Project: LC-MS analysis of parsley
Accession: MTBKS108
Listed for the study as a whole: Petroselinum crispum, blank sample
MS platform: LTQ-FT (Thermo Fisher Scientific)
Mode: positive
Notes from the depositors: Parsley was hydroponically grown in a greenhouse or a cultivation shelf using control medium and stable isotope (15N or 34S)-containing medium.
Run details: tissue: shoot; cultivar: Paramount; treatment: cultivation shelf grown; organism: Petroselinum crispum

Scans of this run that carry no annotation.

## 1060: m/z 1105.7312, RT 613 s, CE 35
mass/charge  relative abundance
991.9813  99
1048.7627  100
1060.3724  27
1078.4584  96

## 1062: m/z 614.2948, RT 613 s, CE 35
mass/charge  relative abundance
443.7982  7
458.2245  7
458.9822  12
482.9487  6
500.0441  9
501.0236  18
512.0214  10
550.9519  13
556.8470  12
566.2723  10
567.9086  100
569.1056  30
585.0223  13
585.6989  13
587.2285  15
590.7353  8
592.0564  8
596.1013  8

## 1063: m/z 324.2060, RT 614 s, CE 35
mass/charge  relative abundance
212.1491  4
268.1533  100

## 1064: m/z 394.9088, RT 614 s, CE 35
mass/charge  relative abundance
201.0166  48
241.0099  30
248.3128  51
279.1469  41
280.9772  79
337.0111  33
340.3098  69
347.9017  47
349.1821  75
350.8833  92
351.7055  56
353.3425  100
354.2607  32
359.0711  40
374.0085  45
376.3885  38
377.1180  81
377.7682  47

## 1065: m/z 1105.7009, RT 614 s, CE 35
mass/charge  relative abundance
1067.7886  100

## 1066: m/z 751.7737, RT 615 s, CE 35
mass/charge  relative abundance
636.8785  88
637.7448  55
650.2134  100
656.9432  34
694.9531  30
704.3981  55
724.1727  77
725.5550  92

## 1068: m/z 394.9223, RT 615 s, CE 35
mass/charge  relative abundance
242.0730  20
248.2119  18
281.0700  69
305.0898  40
348.2276  33
349.1231  79
350.8038  50
353.3846  41
354.1815  66
358.3323  46
359.9075  34
371.0877  33
372.4341  32
376.3320  27
377.0529  100
380.4593  48
382.9701  18
385.1848  17

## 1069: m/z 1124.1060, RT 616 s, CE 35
mass/charge  relative abundance
778.3951  18
779.2601  62
802.5271  100
878.3658  22
879.2878  15
891.3253  9
938.0065  30
991.3146  70
1010.4954  29
1047.9706  68

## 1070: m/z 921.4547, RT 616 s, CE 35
mass/charge  relative abundance
613.5203  14
657.9122  15
678.1428  9
790.0967  100
807.2695  47
808.2167  7
844.3210  16
848.9707  33
864.8602  15
871.7947  32
889.5612  72
893.7746  6
902.4849  44
905.8323  23

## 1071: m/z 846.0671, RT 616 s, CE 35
mass/charge  relative abundance
415.8117  11
696.8801  27
701.0870  7
732.7660  6
749.9444  8
759.6721  70
773.2079  12
791.1697  8
818.9998  14
824.8394  100
842.1183  50

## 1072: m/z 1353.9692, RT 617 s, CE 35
mass/charge  relative abundance
1306.6053  94
1307.6587  100

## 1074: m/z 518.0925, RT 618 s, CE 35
mass/charge  relative abundance
401.4201  9
405.1721  17
412.2319  12
429.0269  10
431.9470  8
444.8864  26
459.8126  9
467.0168  12
471.8431  100
486.9928  16
490.1852  24
495.0269  86
497.1747  12
501.4995  17
506.1868  37
508.8524  97
510.9057  9
513.2816  40
